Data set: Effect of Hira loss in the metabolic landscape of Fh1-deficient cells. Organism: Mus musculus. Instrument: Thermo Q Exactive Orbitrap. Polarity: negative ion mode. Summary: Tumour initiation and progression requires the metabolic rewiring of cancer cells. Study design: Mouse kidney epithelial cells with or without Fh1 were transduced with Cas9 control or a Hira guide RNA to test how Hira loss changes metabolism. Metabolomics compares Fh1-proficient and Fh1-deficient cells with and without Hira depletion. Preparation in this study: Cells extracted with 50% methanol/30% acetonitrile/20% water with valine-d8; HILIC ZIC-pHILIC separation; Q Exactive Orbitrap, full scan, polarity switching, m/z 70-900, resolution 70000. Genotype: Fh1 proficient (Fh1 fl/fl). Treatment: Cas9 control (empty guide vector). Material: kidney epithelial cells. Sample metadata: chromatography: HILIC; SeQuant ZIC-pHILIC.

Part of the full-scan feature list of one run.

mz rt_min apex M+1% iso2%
80.012 16.53 3.2e5 - -
232.925 16.53 2.3e5 - -
444.200 16.53 1.3e5 - -
181.072 16.53 1.3e5 - -
146.966 16.55 4.0e5 - -
154.037 16.55 1.3e5 - -
166.957 16.57 4.0e5 - -
78.959 16.57 3.4e5 - -
101.981 16.59 1.0e5 - -
130.088 16.61 5.3e5 - -
107.934 16.61 1.5e5 - -
134.986 16.61 9.5e4 - -
125.900 16.61 9.2e4 - -
118.952 16.63 4.0e5 - -
136.962 16.63 1.8e5 - -
250.037 16.63 1.3e5 - -
156.943 16.63 1.0e5 - -
158.944 16.65 8.1e5 - -
224.916 16.65 7.4e5 - -
206.047 16.65 3.3e5 - -
105.936 16.65 2.5e5 - -
200.958 16.65 1.7e5 - -
312.012 16.65 1.5e5 - -
304.902 16.65 1.4e5 - -
377.984 16.65 1.1e5 - -
330.881 16.67 3.6e5 - -
264.909 16.69 6.4e5 - -
134.973 16.69 2.5e5 - -
98.967 16.69 2.1e5 - -
162.967 16.70 7.6e5 - -
100.983 16.70 6.9e5 - -
162.954 16.72 8.3e5 - -
168.973 16.72 7.5e5 - -
749.763 16.72 7.0e5 - -
237.933 16.72 6.9e5 - -
370.873 16.72 5.5e5 - -
91.639 16.72 5.1e5 - -
436.846 16.72 4.9e5 - -
270.929 16.72 4.2e5 - -
376.889 16.72 4.1e5 - -
845.225 16.72 4.0e5 - -
286.891 16.72 3.9e5 - -
122.963 16.72 3.3e5 - -
211.953 16.72 3.3e5 - -
268.919 16.72 3.1e5 - -
381.881 16.72 2.9e5 - -
388.888 16.72 2.1e5 - -
468.857 16.74 1.0e6 - -
760.755 16.74 8.2e5 - -
526.844 16.74 6.3e5 - -
347.877 16.74 5.8e5 - -
164.978 16.74 4.6e5 - -
180.927 16.74 4.2e5 - -
228.917 16.74 4.0e5 - -
145.979 16.74 4.0e5 - -
315.402 16.74 3.9e5 - -
855.727 16.74 3.8e5 - -
670.758 16.74 3.4e5 - -
199.956 16.74 3.4e5 - -
337.911 16.74 3.1e5 - -
420.879 16.74 3.1e5 - -
73.978 16.74 2.5e5 - -
180.971 16.74 1.5e5 - -
158.989 16.74 1.4e5 - -
376.908 16.76 1.1e6 - -
568.834 16.76 1.1e6 - -
696.779 16.76 1.0e6 - -
739.260 16.76 9.5e5 54 -
772.246 16.76 9.3e5 61 -
686.277 16.76 8.2e5 84 -
643.799 16.76 8.2e5 - -
537.834 16.76 8.1e5 - -
82.974 16.76 7.3e5 - -
431.869 16.76 7.0e5 - -
813.735 16.76 6.9e5 - -
473.860 16.76 6.8e5 - -
482.872 16.76 6.7e5 - -
495.843 16.76 6.6e5 - -
182.989 16.76 6.5e5 - -
168.962 16.76 6.2e5 - -
100.002 16.76 5.7e5 - -
652.817 16.76 5.4e5 - -
186.973 16.76 5.3e5 - -
557.843 16.76 4.9e5 - -
705.799 16.76 4.7e5 - -
125.981 16.76 4.4e5 - -
482.831 16.76 4.4e5 - -
396.862 16.76 4.0e5 - -
246.898 16.76 3.8e5 - -
86.973 16.76 3.4e5 - -
128.981 16.76 3.3e5 - -
694.806 16.76 3.3e5 - -
91.972 16.76 3.1e5 - -
694.762 16.76 3.0e5 - -
163.994 16.76 2.9e5 - -
126.710 16.76 1.9e5 - -
588.796 16.76 1.6e5 - -
588.837 16.76 1.6e5 - -
355.903 16.76 1.6e5 - -
747.791 16.76 1.4e5 - -
78.230 16.76 1.3e5 - -
182.923 16.76 1.0e5 - -
310.936 16.78 1.1e6 - -
707.771 16.78 1.0e6 - -
754.084 16.78 1.0e6 - -
100.219 16.78 1.0e6 - -
150.963 16.78 8.7e5 - -
449.862 16.78 8.5e5 - -
621.817 16.78 8.4e5 - -
83.726 16.78 7.5e5 - -
789.406 16.78 7.5e5 - -
73.727 16.78 7.4e5 - -
767.415 16.78 6.8e5 - -
91.639 16.78 6.8e5 - -
489.855 16.78 6.3e5 - -
866.718 16.78 6.3e5 - -
271.938 16.78 6.0e5 - -
250.940 16.78 6.0e5 - -
825.229 16.78 5.6e5 - -
727.781 16.78 5.6e5 - -
580.313 16.78 5.6e5 74 -
515.852 16.78 5.1e5 - -
780.763 16.78 4.9e5 - -
555.827 16.78 4.8e5 - -
454.353 16.78 4.5e5 - -
297.915 16.78 4.4e5 - -
574.821 16.78 4.2e5 - -
860.048 16.78 3.6e5 - -
323.906 16.78 3.5e5 - -
110.217 16.78 3.3e5 - -
85.986 16.78 3.1e5 - -
822.753 16.78 2.8e5 - -
76.200 16.78 2.4e5 - -
70.312 16.78 1.6e5 - -
196.956 16.78 1.6e5 - -
611.814 16.78 1.5e5 - -
303.910 16.80 1.2e6 - -
719.265 16.80 1.1e6 127 -
633.296 16.80 1.1e6 66 -
295.406 16.80 1.1e6 - -
416.901 16.80 1.1e6 - -
897.706 16.80 1.1e6 - -
732.094 16.80 9.8e5 - -
674.799 16.80 9.7e5 - -
84.991 16.80 9.5e5 - -
462.870 16.80 7.7e5 - -
505.850 16.80 7.0e5 - -
663.807 16.80 6.9e5 - -
864.719 16.80 6.8e5 - -
102.990 16.80 6.5e5 - -
82.974 16.80 6.2e5 - -
648.119 16.80 5.7e5 - -
792.243 16.80 5.1e5 - -
352.863 16.80 5.1e5 - -
363.887 16.80 4.4e5 - -
408.885 16.80 4.1e5 - -
878.211 16.80 3.1e5 - -
480.854 16.80 3.0e5 - -
205.966 16.80 3.0e5 - -
153.202 16.80 1.7e5 - -
383.890 16.80 1.6e5 - -
290.934 16.80 1.2e5 - -
206.185 16.80 9.4e4 - -
100.988 16.82 9.1e5 - -
185.972 16.82 7.3e5 - -
314.919 16.82 5.6e5 - -
873.380 16.82 5.4e5 - -
716.789 16.82 4.5e5 - -
99.006 16.82 4.4e5 - -
188.931 16.82 4.3e5 - -
228.958 16.82 3.2e5 - -
486.856 16.82 2.8e5 - -
228.842 16.82 1.5e5 - -
358.909 16.82 1.3e5 - -
167.961 16.84 8.6e5 - -
621.286 16.84 4.7e5 65 -
183.984 16.84 4.5e5 - -
571.821 16.84 3.4e5 - -
323.884 16.84 3.1e5 - -
694.266 16.84 2.8e5 - -
357.909 16.84 1.0e5 - -
726.749 16.86 1.1e6 - -
779.731 16.86 1.0e6 - -
746.746 16.86 9.1e5 - -
662.776 16.86 8.5e5 - -
101.989 16.86 7.7e5 - -
799.728 16.86 5.4e5 - -
727.252 16.86 3.8e5 - -
257.923 16.86 3.5e5 - -
674.268 16.86 2.8e5 - -
534.815 16.86 2.6e5 - -
461.839 16.88 1.2e6 - -
701.750 16.88 8.8e5 - -
100.983 16.88 7.9e5 - -
409.358 16.88 6.9e5 - -
670.763 16.88 6.8e5 - -
302.891 16.88 6.5e5 - -
397.865 16.88 5.8e5 - -
609.794 16.88 4.8e5 - -
832.714 16.88 4.7e5 - -
